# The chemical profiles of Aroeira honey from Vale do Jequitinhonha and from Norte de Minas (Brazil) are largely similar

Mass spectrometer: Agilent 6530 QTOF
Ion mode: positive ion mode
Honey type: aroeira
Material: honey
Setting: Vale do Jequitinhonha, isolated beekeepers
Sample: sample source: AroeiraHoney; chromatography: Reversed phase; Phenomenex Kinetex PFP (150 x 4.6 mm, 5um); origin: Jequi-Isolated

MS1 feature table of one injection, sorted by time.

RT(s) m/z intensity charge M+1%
411 234.148 1.4e3 - -
411 153.140 1.2e3 - -
411 375.118 1.1e3 - -
411 398.217 1.1e3 - -
411 501.160 2.4e3 - -
412 148.076 3.8e3 - -
412 134.060 3.6e3 - -
412 144.081 1.3e3 - -
412 221.092 3.7e3 - -
412 227.124 1.7e3 - -
412 142.065 1.4e3 - -
413 298.129 3.6e3 - -
413 247.110 1.5e3 - -
413 234.113 1.4e3 - -
413 252.123 1.4e3 - -
413 157.078 1.1e3 - -
413 205.096 2.1e3 - -
413 118.065 2.1e3 - -
413 262.108 1.7e3 - -
413 116.931 1.5e3 - -
413 306.133 1.1e3 - -
414 188.070 2.1e3 - -
414 389.132 1.8e3 - -
414 358.149 1.3e3 - -
414 185.111 1.3e3 - -
414 149.071 1.3e3 - -
414 230.080 1.1e3 - -
414 162.092 1.1e3 - -
414 174.992 1.1e3 - -
414 196.097 1.1e3 - -
415 176.107 1.7e3 - -
415 234.151 1.6e3 - -
415 120.045 1.4e3 - -
415 120.908 1.1e3 - -
415 248.129 2.7e3 1 16
415 192.066 1.6e3 - -
415 174.055 1.5e3 - -
415 132.101 1.1e3 - -
416 194.117 3.0e3 - -
416 237.086 1.3e3 - -
416 247.144 1.1e3 - -
416 339.155 2.7e3 - -
416 159.063 1.3e3 - -
416 162.131 1.3e3 - -
417 177.101 2.2e3 - -
417 170.996 1.5e3 - -
417 141.003 1.2e3 - -
417 441.804 1.1e3 - -
417 543.182 1.4e3 - -
417 207.032 1.2e3 - -
417 405.152 1.2e3 - -
417 134.096 1.1e3 - -
418 262.145 2.5e3 - -
418 122.968 1.5e3 - -
418 391.284 1.2e3 - -
418 363.117 1.1e3 - -
418 244.131 1.5e3 - -
418 401.192 1.4e3 - -
418 234.147 1.2e3 - -
418 337.142 1.2e3 - -
418 138.964 1.1e3 - -
419 250.107 2.4e3 - -
419 315.157 1.6e3 - -
419 499.146 1.1e3 - -
419 193.928 1.1e3 - -
419 146.060 4.8e3 - -
419 121.029 2.5e3 - -
420 122.054 1.1e3 - -
420 111.045 1.2e3 - -
420 363.191 1.2e3 - -
420 144.103 1.1e3 - -
421 152.903 2.0e3 - -
421 116.071 1.9e3 - -
421 297.240 1.9e3 - -
421 162.128 1.4e3 - -
421 176.071 2.3e3 - -
421 294.135 1.4e3 - -
422 161.060 1.8e3 - -
422 279.158 1.3e3 - -
422 175.920 1.2e3 - -
422 413.266 3.2e3 - -
422 128.951 2.5e3 - -
422 329.171 1.9e3 - -
422 308.149 1.7e3 - -
422 227.126 1.2e3 - -
422 126.967 1.2e3 - -
423 204.101 2.1e3 - -
423 445.797 1.4e3 - -
423 365.105 1.2e3 - -
423 110.068 1.1e3 - -
423 292.118 1.2e3 - -
423 258.125 1.1e3 - -
424 395.181 2.6e3 - -
424 252.123 1.3e3 - -
424 206.118 1.1e3 - -
424 273.185 1.1e3 - -
424 265.023 1.7e3 - -
424 400.150 1.7e3 - -
424 297.243 1.4e3 - -
424 166.959 1.4e3 - -
